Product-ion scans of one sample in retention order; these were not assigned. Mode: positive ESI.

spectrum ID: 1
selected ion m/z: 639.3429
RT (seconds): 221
idx	Mass	abundance
1	116.0749	28
2	120.0842	20
3	187.1472	12
4	200.0944	11
5	215.1429	13
6	218.1058	22
7	227.1425	9
8	236.1157	68
9	237.1185	8
10	251.1419	13
11	263.1415	100
12	264.1449	19
13	265.1567	25
14	269.1528	12
15	279.1365	23
16	293.1520	19
17	295.1678	37
18	297.1473	12
19	313.1781	50
20	314.1814	8
21	323.1628	32
22	324.1669	8
23	331.1888	35
24	341.1724	29
25	349.1982	44
26	350.2012	9
27	359.1824	15
28	377.1926	27
29	426.2042	8
30	440.2193	17
31	470.2310	16
32	488.2421	9
33	524.2615	13
34	555.2803	9
35	585.2930	10
36	621.3129	8

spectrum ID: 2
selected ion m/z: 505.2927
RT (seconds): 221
idx	Mass	abundance
1	70.0704	14
2	72.0862	24
3	86.1009	77
4	110.0758	56
5	120.0846	37
6	132.1060	16
7	136.0782	11
8	159.0963	39
9	166.0902	13
10	170.0621	12
11	173.1320	28
12	183.1158	45
13	183.1508	11
14	188.0737	27
15	199.1829	16
16	201.1272	30
17	205.1013	33
18	215.1422	13
19	229.1572	65
20	230.1602	16
21	236.1304	27
22	243.1371	17
23	252.1118	22
24	263.1407	11
25	279.1362	100
26	280.1390	25
27	282.1831	13
28	299.0967	19
29	304.1701	20
30	318.6778	13
31	323.0889	13
32	324.1317	11
33	347.1253	11
34	437.2155	16
35	438.1689	12
36	502.2932	19

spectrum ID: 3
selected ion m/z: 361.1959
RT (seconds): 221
idx	Mass	abundance
1	86.1017	4
2	110.0750	6
3	120.0844	4
4	289.1649	100
5	290.1684	10

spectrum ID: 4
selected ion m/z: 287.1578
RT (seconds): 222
idx	Mass	abundance
1	215.1283	100
2	216.1330	8

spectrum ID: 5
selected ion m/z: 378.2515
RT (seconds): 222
idx	Mass	abundance
1	70.0701	5
2	72.0856	19
3	86.1011	100
4	87.1041	5
5	104.0576	10
6	107.0892	5
7	110.0758	9
8	120.0839	53
9	121.0887	5
10	121.1058	5
11	124.1170	6
12	130.0897	4
13	166.0894	19
14	167.0913	4
15	169.1370	12
16	172.1181	23
17	185.1674	82
18	186.1709	8
19	187.1455	8
20	213.1628	13
21	217.1397	29
22	218.1406	4
23	221.1335	4
24	265.1576	10
25	279.1745	7
26	303.1463	11
27	304.1465	4
28	305.1407	5
29	376.1718	9

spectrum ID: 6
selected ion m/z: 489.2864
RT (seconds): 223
idx	Mass	abundance
1	70.0710	5
2	84.0863	4
3	86.1013	12
4	88.0809	6
5	98.1012	14
6	110.0757	9
7	116.0746	37
8	120.0848	45
9	121.0878	7
10	130.0536	5
11	136.0793	8
12	145.0644	100
13	146.0674	11
14	147.1163	4
15	159.0947	7
16	166.0898	4
17	171.1519	20
18	180.1051	6
19	185.1683	5
20	199.1470	87
21	200.1505	12
22	201.1276	7
23	227.1409	29
24	228.1458	5
25	229.1581	7
26	233.1667	6
27	245.1094	4
28	263.1421	18
29	302.1470	4
30	311.2035	4
31	338.0789	4
32	345.1422	6
33	487.2254	5

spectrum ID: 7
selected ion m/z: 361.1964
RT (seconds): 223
idx	Mass	abundance
1	86.1014	60
2	87.1040	11
3	95.0899	5
4	107.0914	5
5	110.0751	9
6	111.0799	5
7	119.0893	6
8	120.0858	13
9	121.1042	10
10	123.0807	5
11	130.0712	7
12	131.0877	6
13	135.1214	5
14	137.0624	7
15	145.1060	5
16	146.0631	5
17	147.1212	8
18	156.0831	5
19	159.1188	5
20	161.1374	6
21	166.0932	5
22	173.0970	5
23	180.1062	10
24	184.0478	5
25	188.0756	5
26	193.1613	8
27	199.1837	15
28	200.1856	7
29	221.1571	6
30	231.1195	6
31	245.1889	6
32	246.1906	5
33	289.1655	100
34	290.1632	8
35	303.1453	6
36	313.1006	6

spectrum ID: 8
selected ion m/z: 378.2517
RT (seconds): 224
idx	Mass	abundance
1	70.0708	7
2	72.0868	12
3	74.0649	4
4	86.1007	58
5	120.0844	100
6	121.0863	8
7	126.0244	8
8	132.1060	7
9	145.1035	4
10	147.1199	5
11	159.0931	5
12	166.0898	7
13	172.1206	7
14	176.1097	14
15	185.1682	35
16	187.1476	9
17	213.1644	4
18	217.1379	12
19	219.1523	9
20	221.1320	9
21	233.1637	14
22	263.1422	12
23	265.1545	4
24	279.1717	7
25	376.1694	5

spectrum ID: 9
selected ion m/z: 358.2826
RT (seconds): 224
idx	Mass	abundance
1	86.1013	100
2	87.1046	5
3	110.0765	6
4	120.0854	5
5	132.1065	4
6	199.1843	41
7	200.1881	4
8	227.1805	5
9	245.1875	16
10	289.1643	9

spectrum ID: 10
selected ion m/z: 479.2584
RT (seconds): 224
idx	Mass	abundance
1	86.1006	5
2	116.0746	31
3	120.0845	36
4	126.0257	8
5	142.1256	5
6	147.1203	8
7	175.1152	8
8	187.1474	100
9	188.1504	10
10	193.1243	10
11	215.1422	30
12	263.1418	35
13	264.1453	5
14	354.2296	19
15	355.2321	5

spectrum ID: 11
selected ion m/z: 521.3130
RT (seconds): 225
idx	Mass	abundance
1	86.1012	15
2	98.0648	4
3	100.0790	11
4	116.0746	41
5	118.0902	97
6	119.0922	8
7	120.0845	41
8	128.0755	7
9	136.0790	6
10	159.0944	6
11	159.1173	5
12	173.1318	5
13	183.1523	6
14	201.1291	5
15	211.1474	52
16	212.1494	6
17	213.1621	5
18	215.1411	4
19	229.1569	31
20	231.1734	100
21	232.1766	12
22	233.1660	5
23	239.1418	24
24	241.1549	6
25	257.1523	10
26	259.1676	42
27	260.1712	5
28	261.1616	6
29	263.1413	60
30	264.1460	11
31	406.2353	15

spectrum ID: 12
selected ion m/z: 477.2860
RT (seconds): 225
idx	Mass	abundance
1	86.1007	6
2	101.0753	5
3	116.0746	33
4	120.0849	42
5	142.1267	5
6	187.1476	100
7	188.1508	13
8	215.1422	26
9	263.1419	28
10	264.1457	6
11	354.2299	6

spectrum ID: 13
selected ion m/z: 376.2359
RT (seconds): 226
idx	Mass	abundance
1	70.0695	27
2	72.0884	7
3	86.1007	26
4	103.0592	5
5	104.0576	5
6	110.0756	14
7	120.0842	100
8	121.0878	11
9	129.1070	4
10	131.0886	5
11	132.1060	5
12	140.1461	5
13	145.1037	5
14	146.0659	4
15	147.1191	4
16	149.0644	8
17	156.0819	4
18	159.0921	6
19	166.0897	6
20	172.1198	11
21	183.1525	10
22	185.1665	6
23	188.0742	6
24	217.1377	17
25	219.1526	12
26	229.1567	13
27	233.1690	5
28	263.1414	84
29	264.1463	14
30	271.0966	8
31	279.1756	9
32	303.1440	12
33	313.1098	4

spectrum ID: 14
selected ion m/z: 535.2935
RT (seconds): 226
idx	Mass	abundance
1	86.0649	6
2	86.1012	15
3	112.0802	10
4	116.0747	46
5	120.0855	44
6	121.0875	5
7	130.0903	12
8	132.0690	60
9	225.1635	42
10	226.1635	5
11	227.1413	5
12	243.1722	11
13	245.1525	100
14	246.1555	13
15	247.1153	5
16	253.1568	24
17	254.1599	4
18	263.1420	71
19	264.1447	13
20	271.1684	7
21	273.1473	40
22	274.1499	8

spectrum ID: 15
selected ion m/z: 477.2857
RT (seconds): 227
idx	Mass	abundance
1	86.1010	5
2	101.0752	4
3	116.0746	32
4	120.0847	42
5	121.0879	5
6	142.1273	5
7	187.1476	100
8	188.1506	12
9	215.1423	26
10	263.1417	31
11	264.1445	5

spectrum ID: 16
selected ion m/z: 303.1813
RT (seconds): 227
idx	Mass	abundance
1	81.0741	5
2	95.0894	5
3	96.0856	6
4	120.0857	7
5	121.0938	9
6	124.0791	24
7	138.0951	14
8	145.1059	8
9	147.1186	4
10	162.0594	12
11	162.0973	5
12	180.1054	100
13	181.1092	10
14	301.0742	5

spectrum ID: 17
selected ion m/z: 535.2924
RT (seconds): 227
idx	Mass	abundance
1	86.0657	5
2	86.1013	16
3	112.0794	6
4	116.0749	49
5	120.0846	46
6	121.0877	5
7	130.0897	13
8	132.0695	54
9	133.0717	5
10	201.1251	5
11	225.1629	46
12	226.1663	4
13	243.1729	12
14	245.1526	100
15	246.1548	13
16	253.1578	21
17	263.1421	75
18	264.1449	11
19	271.1676	5
20	273.1478	41
21	274.1518	5
22	420.2168	4
23	533.2587	4

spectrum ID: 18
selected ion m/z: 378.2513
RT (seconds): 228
idx	Mass	abundance
1	70.0699	6
2	72.0858	15
3	86.1006	29
4	120.0847	100
5	121.0896	7
6	132.1040	5
7	166.0910	11
8	172.1186	8
9	180.1069	8
10	185.1686	30
11	217.1411	9
12	219.1511	10
13	229.1572	5
14	263.1443	12
15	279.1740	14

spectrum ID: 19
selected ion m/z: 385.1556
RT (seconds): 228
idx	Mass	abundance
1	120.0851	5
2	124.0792	19
3	180.1055	100
4	181.1092	11
5	303.1728	8

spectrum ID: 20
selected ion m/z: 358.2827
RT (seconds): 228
idx	Mass	abundance
1	86.1010	100
2	87.1048	4
3	199.1839	28
4	245.1890	15

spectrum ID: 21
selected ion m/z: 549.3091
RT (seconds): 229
idx	Mass	abundance
1	86.1016	6
2	100.0802	14
3	116.0746	32
4	120.0852	23
5	144.1055	4
6	146.0850	100
7	147.0886	7
8	239.1783	24
9	241.1581	5
10	259.1682	71
11	260.1721	11
12	263.1420	49
13	264.1452	9
14	267.1728	10
15	287.1630	39
16	288.1658	7
17	434.2304	5

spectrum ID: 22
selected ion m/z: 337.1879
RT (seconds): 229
idx	Mass	abundance
1	124.0805	14
2	136.0795	31
3	164.0742	100
4	165.0764	8
5	182.0849	24

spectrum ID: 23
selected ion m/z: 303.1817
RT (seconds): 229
idx	Mass	abundance
1	79.0598	4
2	81.0747	5
3	91.0595	7
4	93.0725	5
5	107.0550	8
6	107.0888	6
7	119.0900	4
8	120.0836	14
9	121.1027	11
10	124.0800	29
11	131.0891	11
12	133.0678	9
13	134.1019	5
14	135.1199	7
15	136.1186	5
16	138.0947	12
17	144.0825	4
18	145.1034	13
19	147.0850	6
20	149.1006	9
21	159.1227	7
22	163.1142	12
23	173.0981	8
24	174.0998	4
25	180.1055	100
26	181.1095	7
27	191.1105	9
28	209.1201	7
29	286.0508	10
30	287.0555	5
31	301.0712	9

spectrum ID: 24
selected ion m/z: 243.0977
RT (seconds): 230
idx	Mass	abundance
1	103.0580	6
2	118.0692	6
3	130.0693	10
4	145.0794	19
5	157.0690	5
6	170.0750	25
7	172.0905	100
8	173.0925	8
9	190.1009	4
10	198.0696	85
11	199.0726	9
12	200.0846	13
13	216.0798	69
14	217.0828	7

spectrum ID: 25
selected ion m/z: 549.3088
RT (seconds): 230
idx	Mass	abundance
1	86.1012	4
2	100.0799	13
3	116.0748	27
4	120.0849	21
5	146.0849	100
6	147.0883	8
7	213.1627	4
8	239.1781	15
9	241.1572	4
10	259.1683	78
11	260.1716	13
12	263.1417	42
13	264.1456	8
14	267.1732	5
15	287.1631	36
16	288.1654	6
17	434.2298	4

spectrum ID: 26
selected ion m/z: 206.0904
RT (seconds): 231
idx	Mass	abundance
1	118.0680	4
2	128.0535	37
3	132.0481	13
4	146.0641	100
5	147.0663	7

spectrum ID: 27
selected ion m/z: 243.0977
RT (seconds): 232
idx	Mass	abundance
1	103.0578	6
2	118.0686	7
3	130.0682	11
4	145.0793	19
5	157.0680	6
6	170.0744	24
7	172.0904	100
8	173.0943	6
9	190.1015	4
10	198.0697	74
11	199.0715	8
12	200.0843	12
13	216.0798	64
14	217.0821	5

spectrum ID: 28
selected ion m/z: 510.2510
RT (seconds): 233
idx	Mass	abundance
1	86.1019	7
2	110.0749	8
3	120.0854	8
4	148.0077	9
5	157.9921	16
6	174.0235	9
7	180.1060	5
8	184.0770	6
9	188.0387	27
10	201.1279	5
11	202.0172	4
12	215.1284	29
13	223.1349	7
14	240.0736	7
15	247.1119	4
16	255.1605	7
17	260.0591	50
18	261.0620	8
19	273.1705	49
20	274.1722	7
21	281.1749	6
22	313.2014	7
23	318.1003	25
24	331.2117	45
25	332.2184	5
26	357.2266	100
27	358.2303	20
28	376.1417	23
29	377.1437	6
30	394.1522	5
31	434.1829	29
32	435.1885	7
33	492.2294	6
34	508.2298	6

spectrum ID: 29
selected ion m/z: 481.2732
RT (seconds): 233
idx	Mass	abundance
1	85.0329	31
2	126.0258	43
3	144.1060	13
4	149.1366	18
5	156.0816	6
6	162.1161	4
7	167.1477	14
8	180.1056	10
9	187.1477	5
10	213.1532	9
11	231.1615	26
12	232.1652	5
13	269.1778	19
14	297.1713	9
15	302.1448	18
16	315.1827	6
17	320.1560	12
18	355.2616	12
19	356.2460	100
20	357.2477	21

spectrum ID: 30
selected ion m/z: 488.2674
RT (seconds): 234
idx	Mass	abundance
1	86.1016	11
2	108.0148	27
3	120.0855	6
4	126.0245	9
5	152.0414	37
6	166.0564	26
7	167.0588	4
8	180.0364	37
9	198.0459	5
10	199.1838	5
11	206.1208	9
12	214.1582	6
13	215.1404	5
14	238.0764	100
15	239.0812	11
16	240.0749	4
17	242.1546	5
18	243.1390	6
19	339.2305	5
20	485.3062	5

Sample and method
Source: Mus musculus
Instrument: impact
Sample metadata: time: day 49 post-infection; material: feces; infection phase: post; treatment: Trypanosoma cruzi infection (CL+Luc); method: LC-MS C18 positive ESI, maXis Impact; health: Chagas disease (infected); extract: 50% methanol; latitude and longitude as deposited: 32.84 N, 117.26 W
